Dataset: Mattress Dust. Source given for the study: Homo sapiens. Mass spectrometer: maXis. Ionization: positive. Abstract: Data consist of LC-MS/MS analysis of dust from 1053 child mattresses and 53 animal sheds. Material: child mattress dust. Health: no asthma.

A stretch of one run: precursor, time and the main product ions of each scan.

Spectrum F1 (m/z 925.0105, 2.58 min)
339.932 (47), 677.974 (33), 789.997 (82), 922.012 (999), 923.015 (393)

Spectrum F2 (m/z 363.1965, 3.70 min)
362.238 (848), 363.197 (999), 363.239 (209)

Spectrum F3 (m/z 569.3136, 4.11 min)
569.314 (999)

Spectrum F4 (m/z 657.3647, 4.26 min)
657.365 (999)

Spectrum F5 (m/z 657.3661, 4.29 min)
657.365 (999)

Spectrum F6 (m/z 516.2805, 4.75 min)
133.083 (67), 144.076 (86), 166.088 (45), 177.108 (103), 513.275 (46), 516.281 (999)

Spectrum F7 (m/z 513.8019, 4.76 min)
133.086 (891), 177.111 (999), 188.104 (430), 196.087 (434)

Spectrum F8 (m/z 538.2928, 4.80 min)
177.108 (82), 535.289 (45), 535.790 (106), 536.290 (47), 538.291 (999)

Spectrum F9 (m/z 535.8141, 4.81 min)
133.087 (999), 144.076 (930), 177.112 (942)

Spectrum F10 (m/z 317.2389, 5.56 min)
155.142 (103), 156.145 (54), 198.182 (58), 212.199 (999), 213.202 (186)

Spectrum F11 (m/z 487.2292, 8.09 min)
133.086 (175), 142.937 (117), 177.112 (80), 239.146 (100), 240.147 (57), 352.316 (101), 407.269 (95), 407.341 (58), 419.173 (51), 487.228 (999)

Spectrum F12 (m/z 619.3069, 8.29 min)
499.359 (90), 539.352 (28), 619.306 (999)

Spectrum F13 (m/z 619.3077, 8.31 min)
142.936 (24), 265.100 (22), 309.270 (16), 499.357 (131), 500.359 (17), 539.353 (18), 617.378 (22), 619.307 (999)

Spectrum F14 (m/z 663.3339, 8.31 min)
543.386 (29), 544.386 (24), 562.390 (15), 563.403 (19), 663.334 (999)

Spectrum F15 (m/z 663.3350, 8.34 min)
133.090 (11), 283.100 (10), 543.382 (36), 561.389 (23), 663.334 (999)

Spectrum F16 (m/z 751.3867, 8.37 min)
133.084 (28), 631.436 (30), 649.440 (29), 651.454 (25), 751.387 (999)

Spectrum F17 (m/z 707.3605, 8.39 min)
177.105 (63), 607.422 (68), 707.359 (999)

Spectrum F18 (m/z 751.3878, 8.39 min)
650.455 (56), 651.448 (60), 751.385 (999)

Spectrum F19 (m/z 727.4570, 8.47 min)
727.457 (999)

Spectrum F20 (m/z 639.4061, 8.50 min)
639.406 (999)

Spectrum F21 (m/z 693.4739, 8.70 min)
133.082 (15), 693.473 (999)

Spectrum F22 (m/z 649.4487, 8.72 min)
646.494 (5), 649.449 (999)

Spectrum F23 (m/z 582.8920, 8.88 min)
144.074 (704), 166.088 (796), 177.113 (999), 289.158 (941), 333.184 (927), 377.213 (526), 391.193 (618)

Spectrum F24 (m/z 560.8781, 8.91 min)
133.085 (386), 144.074 (643), 155.094 (269), 166.089 (237), 177.108 (999), 188.106 (273), 210.116 (217), 221.136 (291), 289.160 (261), 333.190 (273)

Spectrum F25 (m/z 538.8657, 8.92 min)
123.115 (292), 133.084 (999), 144.078 (356), 166.088 (504), 177.109 (648), 188.099 (248), 210.116 (257), 265.165 (229), 283.262 (274), 289.162 (355), 331.172 (270), 333.187 (356), 340.317 (702), 341.324 (250), 375.201 (317), 377.211 (636), 419.223 (286), 525.289 (268)

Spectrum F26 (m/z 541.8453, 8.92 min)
133.086 (59), 144.075 (42), 177.111 (60), 283.262 (58), 284.264 (50), 289.163 (64), 333.184 (60), 340.317 (219), 341.319 (63), 539.341 (37), 541.844 (999)

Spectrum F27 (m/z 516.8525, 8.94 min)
102.070 (177), 117.089 (155), 133.085 (999), 144.076 (717), 166.088 (399), 177.111 (524), 188.100 (278), 289.158 (294), 333.185 (545), 375.205 (295), 377.211 (322), 378.209 (230), 419.219 (198), 421.234 (195), 435.218 (156), 481.259 (195)

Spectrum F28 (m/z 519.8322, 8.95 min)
133.086 (120), 144.076 (73), 160.973 (53), 162.985 (82), 177.110 (74), 178.983 (62), 188.102 (44), 221.136 (41), 233.065 (43), 333.185 (112), 359.202 (89), 375.204 (41), 517.370 (275), 519.832 (999)

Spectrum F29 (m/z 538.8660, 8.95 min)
123.116 (681), 133.090 (888), 144.075 (802), 166.088 (898), 177.110 (782), 199.088 (575), 289.160 (560), 333.185 (671), 340.314 (999), 419.218 (560)

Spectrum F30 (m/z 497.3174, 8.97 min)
133.085 (64), 134.090 (22), 144.075 (85), 166.090 (37), 177.109 (44), 333.189 (63), 334.194 (23), 375.200 (31), 377.212 (36), 399.269 (25), 419.155 (21), 427.211 (18), 444.292 (19), 479.239 (20), 481.257 (34), 494.304 (29), 494.813 (22), 497.317 (999)
